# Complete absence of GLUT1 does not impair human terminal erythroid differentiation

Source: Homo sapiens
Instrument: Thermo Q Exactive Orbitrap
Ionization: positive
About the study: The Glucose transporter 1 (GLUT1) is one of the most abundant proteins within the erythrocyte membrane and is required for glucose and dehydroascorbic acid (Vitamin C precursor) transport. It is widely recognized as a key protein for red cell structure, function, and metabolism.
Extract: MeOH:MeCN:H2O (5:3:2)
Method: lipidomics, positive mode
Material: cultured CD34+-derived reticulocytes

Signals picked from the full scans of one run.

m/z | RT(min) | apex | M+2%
355.0692 | 2.89 | 9.6e4 | -
467.2618 | 2.89 | 8.4e4 | -
247.0503 | 2.89 | 8.1e4 | -
172.1331 | 2.89 | 6.5e4 | -
436.2332 | 2.89 | 5.1e4 | -
752.5205 | 2.91 | 1.9e5 | -
184.0694 | 2.91 | 1.0e5 | -
255.2316 | 2.91 | 6.1e4 | -
211.1326 | 2.91 | 4.7e4 | -
703.2121 | 2.93 | 3.8e4 | -
313.2729 | 2.95 | 1.3e5 | -
856.6465 | 2.97 | 1.6e5 | -
341.1079 | 2.99 | 1.0e5 | -
159.0413 | 2.99 | 6.9e4 | -
124.9996 | 2.99 | 4.6e4 | -
876.5917 | 3.01 | 7.2e4 | -
390.2757 | 3.03 | 1.5e5 | -
806.6032 | 3.03 | 1.5e5 | -
157.9745 | 3.03 | 6.5e4 | -
764.5580 | 3.08 | 1.9e5 | -
519.3427 | 3.08 | 1.4e5 | -
842.6010 | 3.08 | 1.3e5 | -
158.9723 | 3.08 | 8.8e4 | -
482.4051 | 3.08 | 6.0e4 | -
230.2478 | 3.08 | 4.7e4 | -
526.4307 | 3.08 | 3.6e4 | -
160.0166 | 3.10 | 8.7e4 | -
265.1682 | 3.10 | 3.9e4 | -
290.2689 | 3.10 | 3.7e4 | -
611.5384 | 3.12 | 1.6e5 | -
826.5670 | 3.12 | 1.6e5 | -
200.0956 | 3.12 | 5.5e4 | -
260.0564 | 3.12 | 5.3e4 | -
417.2594 | 3.12 | 4.9e4 | -
814.5521 | 3.12 | 4.8e4 | -
183.0100 | 3.12 | 4.6e4 | -
246.1374 | 3.12 | 4.2e4 | -
473.2648 | 3.12 | 3.7e4 | -
217.1113 | 3.12 | 3.6e4 | -
804.5868 | 3.14 | 1.7e5 | -
217.1048 | 3.14 | 9.2e4 | -
221.1233 | 3.14 | 3.6e4 | -
140.9856 | 3.16 | 1.6e5 | -
159.0327 | 3.16 | 8.9e4 | -
279.1479 | 3.16 | 8.2e4 | -
260.1537 | 3.16 | 6.3e4 | -
273.1672 | 3.16 | 5.4e4 | -
218.1065 | 3.16 | 4.1e4 | -
245.1399 | 3.16 | 3.4e4 | -
805.5544 | 3.16 | 3.1e4 | -
260.1168 | 3.18 | 1.7e5 | -
866.6603 | 3.18 | 1.2e5 | -
205.1105 | 3.18 | 7.4e4 | -
261.1307 | 3.18 | 5.9e4 | -
247.1137 | 3.18 | 4.7e4 | -
177.0435 | 3.20 | 4.5e4 | -
177.0799 | 3.20 | 3.3e4 | -
201.0629 | 3.20 | 2.6e4 | -
261.1550 | 3.20 | 2.3e4 | -
839.6957 | 3.23 | 1.5e5 | -
172.9757 | 3.23 | 2.9e4 | -
263.0915 | 3.25 | 5.3e4 | -
832.5831 | 3.25 | 2.6e4 | -
484.1556 | 3.27 | 5.9e4 | -
724.5275 | 3.27 | 3.5e4 | -
184.1808 | 3.27 | 3.2e4 | -
222.0649 | 3.27 | 3.0e4 | -
182.0222 | 3.27 | 2.7e4 | -
781.5530 | 3.27 | 2.4e4 | -
201.0973 | 3.27 | 2.4e4 | -
187.0564 | 3.27 | 2.3e4 | -
261.0882 | 3.29 | 3.6e4 | -
176.9831 | 3.29 | 3.3e4 | -
399.2272 | 3.29 | 2.2e4 | -
414.2698 | 3.31 | 5.0e4 | -
244.0606 | 3.31 | 4.3e4 | -
368.4253 | 3.31 | 2.5e4 | -
264.2730 | 3.31 | 2.4e4 | -
158.0489 | 3.31 | 2.4e4 | -
236.0122 | 3.31 | 2.3e4 | -
703.2138 | 3.31 | 2.2e4 | -
526.2036 | 3.31 | 2.0e4 | -
466.1452 | 3.34 | 3.6e4 | -
221.2224 | 3.34 | 3.6e4 | -
216.0279 | 3.34 | 2.2e4 | -
203.0339 | 3.36 | 4.7e4 | -
423.2139 | 3.38 | 9.0e4 | -
601.4868 | 3.38 | 7.0e4 | -
980.2778 | 3.42 | 4.0e4 | 81
236.0726 | 3.42 | 3.1e4 | -
199.1806 | 3.42 | 2.0e4 | -
400.1813 | 3.45 | 1.3e5 | -
197.0220 | 3.45 | 3.9e4 | -
531.2724 | 3.45 | 3.1e4 | -
602.4886 | 3.45 | 2.8e4 | -
283.1752 | 3.45 | 2.0e4 | -
259.1905 | 3.45 | 1.9e4 | -
216.9813 | 3.47 | 3.3e4 | -
204.9951 | 3.49 | 2.8e4 | -
211.1693 | 3.49 | 2.2e4 | -
